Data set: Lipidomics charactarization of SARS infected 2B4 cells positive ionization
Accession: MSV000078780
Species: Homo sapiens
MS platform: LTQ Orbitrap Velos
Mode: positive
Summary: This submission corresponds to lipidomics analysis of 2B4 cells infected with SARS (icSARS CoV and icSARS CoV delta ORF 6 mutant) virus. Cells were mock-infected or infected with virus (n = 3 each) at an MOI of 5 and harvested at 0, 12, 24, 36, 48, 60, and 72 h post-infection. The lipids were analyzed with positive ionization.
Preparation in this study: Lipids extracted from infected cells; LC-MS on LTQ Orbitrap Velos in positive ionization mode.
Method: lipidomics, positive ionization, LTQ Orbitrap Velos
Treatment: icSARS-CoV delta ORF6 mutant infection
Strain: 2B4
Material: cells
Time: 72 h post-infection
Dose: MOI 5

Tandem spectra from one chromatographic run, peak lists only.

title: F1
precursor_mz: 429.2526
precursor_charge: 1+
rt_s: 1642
mzs: [317.040,340.976,373.140,411.288]
intensities: [0.04,0.06,1.00,0.06]

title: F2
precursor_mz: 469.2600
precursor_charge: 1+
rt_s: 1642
mzs: [327.227,363.203,397.305,399.180,433.281,469.258]
intensities: [0.04,0.28,0.22,0.32,1.00,0.58]

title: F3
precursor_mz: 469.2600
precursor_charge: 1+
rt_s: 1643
mzs: [399.190,413.246,433.279,433.957,451.331]
intensities: [0.49,0.06,1.00,0.05,0.04]

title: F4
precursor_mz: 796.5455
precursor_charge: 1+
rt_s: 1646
mzs: [183.990,338.236,358.370,361.246,389.354,433.302,457.303,458.218,459.199,491.420,509.486,523.455,537.463,551.542,556.316,583.487,611.522,628.518,653.564,655.419,670.582,681.470,737.511,760.463,761.390,777.798,778.530,779.508]
intensities: [0.63,0.10,0.08,0.05,0.05,0.04,0.04,0.05,0.30,0.05,0.07,0.12,0.06,0.06,0.05,0.54,0.71,0.11,0.07,0.23,0.07,0.12,0.04,0.06,0.08,0.04,1.00,0.23]

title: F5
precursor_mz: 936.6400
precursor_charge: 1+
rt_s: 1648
mzs: [282.974,528.350,529.394,639.284,640.477,675.630,676.532,677.386,693.482,694.358,695.369,732.487,733.414,749.505,750.416,751.415,788.543,789.477,806.583,807.515,845.559,862.951,863.571,901.575,918.603]
intensities: [0.04,0.04,0.03,0.05,0.04,0.05,0.32,0.04,0.04,0.20,0.22,0.14,0.27,0.12,0.55,1.00,0.05,0.13,0.14,0.27,0.08,0.03,0.05,0.20,0.03]

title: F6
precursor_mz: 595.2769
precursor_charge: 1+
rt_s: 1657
mzs: [239.152,321.967,539.370,578.152]
intensities: [0.33,0.25,0.03,1.00]

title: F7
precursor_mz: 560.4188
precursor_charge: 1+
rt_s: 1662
mzs: [239.165,251.142,270.331,282.249,291.181,417.254,458.365,473.415,486.447,500.476,501.442,504.351,513.416,514.401,516.254,522.472,524.414,525.405,530.538,542.393,543.385,551.445]
intensities: [0.03,0.12,0.06,0.04,0.03,0.10,0.05,0.06,0.04,0.25,0.04,1.00,0.03,0.10,0.03,0.10,0.13,0.10,0.04,0.78,0.50,0.07]

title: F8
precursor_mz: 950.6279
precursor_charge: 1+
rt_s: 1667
mzs: [543.299,597.218,653.221,691.359,709.267,747.419,765.332,766.084,803.484,821.311,859.538]
intensities: [0.04,0.04,0.24,0.08,0.84,0.20,1.00,0.04,0.08,0.12,0.05]

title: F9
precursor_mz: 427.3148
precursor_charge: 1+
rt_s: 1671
mzs: [327.202,328.175,345.205,371.212,397.290,409.297,410.268]
intensities: [1.00,0.08,0.05,0.14,0.16,0.25,0.07]

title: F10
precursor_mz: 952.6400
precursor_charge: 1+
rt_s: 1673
mzs: [653.374,654.271,655.253,692.380,693.347,709.427,710.346,711.335,748.422,749.403,765.461,766.407,767.397,805.460,822.636,823.548,861.572,934.561]
intensities: [0.05,0.16,0.16,0.07,0.06,0.13,0.48,0.64,0.10,0.20,0.10,0.51,1.00,0.10,0.05,0.10,0.07,0.05]

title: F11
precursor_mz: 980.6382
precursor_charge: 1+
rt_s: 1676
mzs: [259.074,541.411,581.360,583.360,637.460,639.437,691.327,720.563,729.394,747.459,785.503,803.485,841.507,859.454,860.209,875.537,897.657,915.591,931.668,962.724,963.744]
intensities: [0.18,0.04,0.03,0.05,0.10,0.14,0.03,0.03,0.05,0.11,0.43,0.43,0.95,0.57,0.04,0.05,1.00,0.21,0.11,0.12,0.05]

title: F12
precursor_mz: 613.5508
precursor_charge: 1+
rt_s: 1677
mzs: [131.016,157.048,159.034,169.182,171.045,175.044,183.122,185.093,187.116,199.119,201.206,203.125,241.129,253.176,269.176,271.176,287.198,291.254,309.245,327.270,343.227,345.323,358.147,381.298,449.372,557.334,595.432,596.527]
intensities: [0.05,0.08,0.06,0.05,0.12,0.05,0.06,0.06,0.07,0.10,0.07,0.35,0.07,0.13,1.00,0.12,0.25,0.08,0.26,0.65,0.09,0.07,0.06,0.16,0.05,0.36,0.35,0.13]

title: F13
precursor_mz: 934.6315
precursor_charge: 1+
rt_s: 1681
mzs: [527.344,583.387,637.358,639.447,693.294,731.498,749.343,787.465,805.332,843.509,861.373,899.609]
intensities: [0.06,0.04,0.04,0.04,0.26,0.28,1.00,0.12,0.25,0.07,0.07,0.15]

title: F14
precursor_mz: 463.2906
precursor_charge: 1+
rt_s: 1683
mzs: [363.153,407.226,427.270,433.243,445.258]
intensities: [1.00,0.08,0.59,0.13,0.17]

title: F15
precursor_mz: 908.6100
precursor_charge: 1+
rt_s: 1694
mzs: [283.035,286.891,420.999,539.206,583.758,609.508,626.455,628.634,647.542,648.484,649.525,650.464,653.643,674.692,709.669,712.514,767.504,820.545,848.613,849.530,852.431,862.660,872.661,873.710,878.562,879.600,890.553,891.647]
intensities: [0.24,0.07,0.05,0.07,0.05,0.07,0.09,0.11,0.19,1.00,0.06,0.20,0.08,0.08,0.06,0.07,0.06,0.05,0.05,0.12,0.08,0.05,0.08,0.08,0.06,0.27,0.65,0.16]

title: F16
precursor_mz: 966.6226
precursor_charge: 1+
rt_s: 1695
mzs: [605.600,613.247,669.230,707.310,724.425,725.298,725.915,763.430,781.323,819.561,837.566,948.614]
intensities: [0.03,0.18,0.52,0.06,0.07,1.00,0.04,0.13,0.77,0.03,0.05,0.11]

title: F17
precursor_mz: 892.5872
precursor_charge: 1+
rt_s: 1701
mzs: [323.178,483.176,501.188,539.255,557.214,595.254,633.205,651.254,689.345,707.322,745.423,763.343,764.014,801.504,819.401,857.549,874.649,875.550]
intensities: [0.04,0.07,0.28,0.08,0.34,0.03,0.07,0.21,0.22,0.77,0.46,1.00,0.03,0.24,0.54,0.14,0.09,0.07]

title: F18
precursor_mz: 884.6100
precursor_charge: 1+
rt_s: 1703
mzs: [183.971,282.953,508.396,510.381,600.945,603.635,605.567,616.349,623.619,624.544,625.554,627.465,628.561,629.593,660.645,671.407,685.528,688.876,699.578,769.495,770.618,824.586,848.576,849.667,855.709,856.759,866.545,867.623]
intensities: [0.12,0.28,0.19,0.07,0.04,0.08,0.10,0.04,0.06,0.19,0.18,0.06,0.05,0.05,0.09,0.07,0.04,0.05,0.04,0.07,0.04,0.04,0.13,0.04,0.12,0.12,1.00,0.26]

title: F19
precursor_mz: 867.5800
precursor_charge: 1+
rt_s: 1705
mzs: [183.970,283.059,385.307,510.448,517.409,585.575,603.519,607.593,627.544,654.737,655.693,656.595,682.578,728.646,729.541,755.560,768.858,769.628,807.601,808.574,811.503,831.645,835.663,838.657,849.606,850.622,858.615]
intensities: [0.09,0.05,0.03,0.03,0.04,0.03,0.03,0.08,0.08,0.03,0.06,0.18,0.21,0.03,0.07,0.03,0.03,0.17,0.05,0.03,0.04,0.08,0.08,0.04,1.00,0.14,0.04]

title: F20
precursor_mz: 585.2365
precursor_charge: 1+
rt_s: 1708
mzs: [211.124,339.942,568.122]
intensities: [0.23,0.15,1.00]

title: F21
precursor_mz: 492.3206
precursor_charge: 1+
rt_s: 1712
mzs: [210.170,239.103,270.256,286.234,288.254,342.336,419.221,435.142,436.267,456.403,474.323,475.302,483.522]
intensities: [0.04,0.05,0.05,0.09,0.06,0.03,0.03,0.06,0.39,0.04,0.37,1.00,0.05]

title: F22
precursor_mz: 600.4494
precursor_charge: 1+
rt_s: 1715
mzs: [203.144,263.172,269.255,270.246,313.213,314.228,487.378,488.321,499.350,543.390,544.347,545.357,582.351,583.405]
intensities: [0.04,0.07,0.08,0.06,1.00,0.81,0.03,0.05,0.05,0.16,0.98,0.03,0.33,0.20]

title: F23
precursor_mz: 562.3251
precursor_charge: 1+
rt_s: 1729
mzs: [150.077,177.104,191.084,199.044,206.101,208.106,219.061,220.209,224.161,234.151,252.143,255.118,259.179,270.273,303.134,310.253,311.150,328.157,329.201,422.361,488.220,503.369,505.254,506.272,516.327,544.408,545.379,553.418]
intensities: [0.05,0.07,0.08,0.06,0.31,0.10,0.07,0.06,0.18,0.11,0.60,0.30,0.05,0.13,0.08,0.07,0.40,0.83,0.14,0.11,0.11,0.19,0.06,0.79,1.00,0.75,0.19,0.05]

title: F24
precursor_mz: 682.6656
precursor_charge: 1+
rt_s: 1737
mzs: [183.837,264.248,268.251,288.248,298.151,319.137,338.297,364.237,458.346,501.277,502.524,520.556,548.408,556.271,594.865,609.241,612.092,622.778,625.634,626.366,627.401,636.485,646.560,647.558,664.465,665.439,666.247,673.875]
intensities: [0.11,0.37,0.14,0.10,0.08,0.12,0.08,0.25,0.17,0.08,0.42,0.15,0.41,0.14,0.11,0.11,0.07,0.09,0.10,0.56,0.19,0.15,0.11,0.10,1.00,0.95,0.18,0.14]

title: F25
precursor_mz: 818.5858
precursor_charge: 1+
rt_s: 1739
mzs: [184.023,633.625,676.457,784.610,800.590]
intensities: [0.14,0.11,0.04,0.40,1.00]

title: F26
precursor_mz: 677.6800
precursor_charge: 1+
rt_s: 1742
mzs: [184.022,321.311,322.323,338.309,339.321,340.277,621.365,659.443,660.416]
intensities: [0.09,0.05,0.04,0.45,1.00,0.56,0.07,0.04,0.04]

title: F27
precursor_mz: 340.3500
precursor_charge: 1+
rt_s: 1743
mzs: [227.196,241.188,255.230,269.231,283.248,284.191,304.277,305.291,322.299,323.302]
intensities: [0.03,0.04,0.04,0.04,0.04,0.04,0.51,0.23,1.00,0.44]

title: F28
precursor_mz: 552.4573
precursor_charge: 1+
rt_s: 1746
mzs: [195.140,281.100,298.272,534.444,535.442,552.450]
intensities: [0.02,0.02,0.12,0.35,0.05,1.00]

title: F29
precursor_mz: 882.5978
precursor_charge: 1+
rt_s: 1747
mzs: [184.031,271.859,283.012,286.901,440.219,544.461,572.405,588.138,621.814,622.608,623.612,627.610,640.465,683.715,746.533,753.584,781.443,795.531,796.478,797.579,822.619,823.452,836.582,846.829,854.441,864.533,865.665,866.774]
intensities: [0.06,0.05,0.12,0.08,0.04,0.11,0.10,0.04,0.15,0.51,0.15,0.11,0.06,0.05,0.05,0.05,0.05,0.29,0.07,0.11,0.10,0.04,0.04,0.05,0.06,1.00,0.28,0.07]

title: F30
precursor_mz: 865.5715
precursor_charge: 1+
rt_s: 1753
mzs: [184.063,491.470,509.234,605.624,652.471,654.626,680.536,778.549,787.652,803.926,805.742,819.725,829.602,830.639,831.539,832.968,847.549,848.403,852.941]
intensities: [0.03,0.04,0.05,0.13,0.04,0.18,1.00,0.03,0.03,0.03,0.06,0.05,0.08,0.04,0.04,0.03,0.44,0.13,0.03]

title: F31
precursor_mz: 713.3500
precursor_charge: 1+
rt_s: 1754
mzs: [577.525,578.474,579.453,650.354,657.446,695.434,696.309]
intensities: [0.04,0.19,0.65,0.11,0.09,0.16,1.00]

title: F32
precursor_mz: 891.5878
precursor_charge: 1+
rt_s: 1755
mzs: [299.239,505.292,507.223,539.372,583.407,611.378,629.663,631.531,649.213,671.573,705.512,706.528,707.243,761.297,762.523,818.520,831.561,835.455,845.611,847.261,848.434,855.523,856.598,861.606,862.608,873.457,874.404]
intensities: [0.03,0.06,0.06,0.05,0.04,0.04,0.05,0.37,0.04,0.06,0.11,1.00,0.05,0.03,0.03,0.03,0.07,0.04,0.10,0.05,0.03,0.04,0.10,0.03,0.08,0.44,0.13]

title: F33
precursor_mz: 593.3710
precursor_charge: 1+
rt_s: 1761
mzs: [219.194,253.165,265.198,266.303,267.268,298.243,332.300,333.329,387.154,459.275,481.077,519.382,523.336,533.507,536.362,537.320,538.246,547.431,557.380,574.547,575.445,576.393,584.255,585.053]
intensities: [0.03,0.07,0.03,0.05,0.04,0.06,0.06,0.04,0.05,0.11,0.06,0.11,0.04,0.04,0.11,1.00,0.05,0.22,0.06,0.06,0.73,0.13,0.04,0.28]

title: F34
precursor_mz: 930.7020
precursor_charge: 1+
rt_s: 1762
mzs: [259.141,287.048,367.249,538.394,570.456,631.781,637.342,638.457,647.395,648.510,659.398,670.614,691.523,706.488,710.636,774.628,794.604,843.561,874.611,886.532,894.547,895.726,901.763,912.623,913.459,914.117,915.316,922.465]
intensities: [0.10,0.27,0.08,0.09,0.07,0.07,0.12,0.31,0.09,0.09,0.13,0.23,0.08,0.11,0.10,0.09,0.12,0.07,0.21,0.07,0.09,0.13,0.09,1.00,0.11,0.12,0.08,0.09]

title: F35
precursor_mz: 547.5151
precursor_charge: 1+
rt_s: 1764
mzs: [210.165,227.158,512.497,529.571,530.496,531.159]
intensities: [1.00,0.31,0.03,0.04,0.79,0.03]

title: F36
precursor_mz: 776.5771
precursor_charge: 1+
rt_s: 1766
mzs: [184.016,577.510,591.522,758.560,759.242]
intensities: [0.50,0.11,0.56,1.00,0.03]

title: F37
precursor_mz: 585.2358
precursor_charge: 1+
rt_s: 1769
mzs: [211.147,298.247,339.962,529.330,566.489,568.085]
intensities: [0.21,0.04,0.14,0.19,0.05,1.00]

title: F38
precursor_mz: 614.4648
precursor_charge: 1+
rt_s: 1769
mzs: [203.175,229.268,269.226,270.192,271.216,275.101,287.269,327.248,328.363,357.121,358.239,359.171,397.177,481.208,501.334,502.385,513.362,527.433,551.454,557.437,558.358,559.371,578.358,579.335,596.278,597.306,598.179,605.107]
intensities: [0.04,0.04,0.11,0.08,0.04,0.29,0.04,0.20,0.30,0.06,0.07,0.05,0.04,0.43,0.04,0.04,0.06,0.03,0.05,0.05,0.35,0.06,0.05,0.21,0.61,1.00,0.03,0.06]

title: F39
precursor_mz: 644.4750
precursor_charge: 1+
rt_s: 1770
mzs: [132.069,132.932,184.063,189.105,191.143,267.299,285.246,286.281,303.164,341.279,342.415,355.379,356.373,359.292,360.304,385.319,557.483,569.651,585.435,587.464,588.501,589.469,598.636,609.292,625.518,626.504,627.383,635.549]
intensities: [1.00,0.03,0.04,0.03,0.05,0.06,0.10,0.06,0.05,0.20,0.09,0.12,0.03,0.25,0.07,0.04,0.06,0.04,0.05,0.03,0.06,0.05,0.04,0.06,0.04,0.37,0.25,0.05]

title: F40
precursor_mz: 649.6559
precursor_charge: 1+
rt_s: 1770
mzs: [95.085,119.085,121.100,184.072,185.076,312.324,321.314,338.339]
intensities: [0.03,0.05,0.04,1.00,0.10,0.52,0.03,0.09]

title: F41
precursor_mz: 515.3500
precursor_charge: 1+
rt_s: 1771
mzs: [347.138,402.224,403.192,403.231,415.314,433.325,458.287,459.290]
intensities: [0.04,0.11,0.09,0.15,0.07,0.03,0.27,1.00]

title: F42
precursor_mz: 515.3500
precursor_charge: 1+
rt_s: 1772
mzs: [457.365,458.300,459.224,459.835]
intensities: [0.14,1.00,0.78,0.04]

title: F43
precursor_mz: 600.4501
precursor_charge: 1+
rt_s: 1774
mzs: [203.173,204.148,263.226,269.225,270.168,271.319,313.228,314.207,316.298,324.233,325.209,332.345,344.324,384.270,513.292,544.316,572.463,582.334,583.366,600.458]
intensities: [0.08,0.04,0.04,0.06,0.10,0.05,1.00,0.72,0.04,0.03,0.04,0.03,0.04,0.05,0.27,0.20,0.04,0.33,0.23,0.22]

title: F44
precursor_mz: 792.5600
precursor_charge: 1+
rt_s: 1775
mzs: [184.013,605.573,606.612,607.543,608.183,758.572,774.549]
intensities: [0.05,0.14,0.20,1.00,0.05,0.07,0.21]

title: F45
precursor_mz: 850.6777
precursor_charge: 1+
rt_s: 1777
mzs: [184.014,457.333,513.333,551.547,577.586,637.571,651.543,665.596,749.594,816.651,832.608,833.645,850.675]
intensities: [0.09,0.08,1.00,0.05,0.07,0.03,0.71,0.15,0.03,0.04,0.59,0.09,0.06]

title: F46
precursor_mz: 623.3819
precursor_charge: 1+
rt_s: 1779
mzs: [184.072,399.133,455.195,511.257,567.319,623.382]
intensities: [0.08,0.10,0.51,1.00,0.31,0.05]

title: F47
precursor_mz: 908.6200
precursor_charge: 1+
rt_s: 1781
mzs: [282.925,284.012,287.020,570.343,591.714,626.495,627.402,628.351,647.543,648.561,649.497,650.564,864.895,870.098,873.548,879.632,890.635,891.637,908.628]
intensities: [0.17,0.04,0.06,0.09,0.04,0.05,0.03,0.03,0.13,1.00,0.11,0.06,0.05,0.03,0.11,0.05,0.19,0.09,0.20]

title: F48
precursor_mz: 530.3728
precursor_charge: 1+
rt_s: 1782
mzs: [95.085,121.101,139.072,149.095,151.072,191.141,206.165,209.199,210.184,213.066,221.150,269.129,300.907,309.159,324.180,325.189,326.193,361.154,362.158,417.215,418.219,460.373,473.275,474.280,512.479,513.461]
intensities: [0.03,0.03,0.13,0.12,0.14,0.20,0.08,0.06,0.46,0.05,0.06,0.12,0.08,0.05,0.03,0.07,0.03,0.03,0.05,0.21,0.40,0.06,0.37,1.00,0.34,0.05]

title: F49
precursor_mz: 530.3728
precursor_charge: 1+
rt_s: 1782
mzs: [191.065,206.079,210.100,269.063,324.111,325.142,389.218,460.354,473.249,474.254,475.256,495.362,512.426,513.410]
intensities: [0.22,0.40,0.07,0.09,0.13,0.28,0.11,0.11,0.51,1.00,0.06,0.03,0.28,0.11]

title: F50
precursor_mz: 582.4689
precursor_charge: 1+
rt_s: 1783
mzs: [295.127,298.255,299.237,316.277,317.341,342.275,354.297,372.256,373.274,456.284,526.288,527.356,564.438,565.458]
intensities: [0.03,0.68,0.06,0.57,0.03,0.03,0.04,1.00,0.65,0.04,0.09,0.04,0.69,0.14]

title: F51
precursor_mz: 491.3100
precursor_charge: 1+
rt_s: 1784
mzs: [210.127,227.145,233.087,270.206,379.134,417.239,433.254,434.236,435.197,435.923,455.364,472.433,473.354,474.403,491.314]
intensities: [0.36,0.11,0.01,0.01,0.01,0.01,0.02,0.09,0.29,0.02,0.02,0.02,0.09,0.20,1.00]
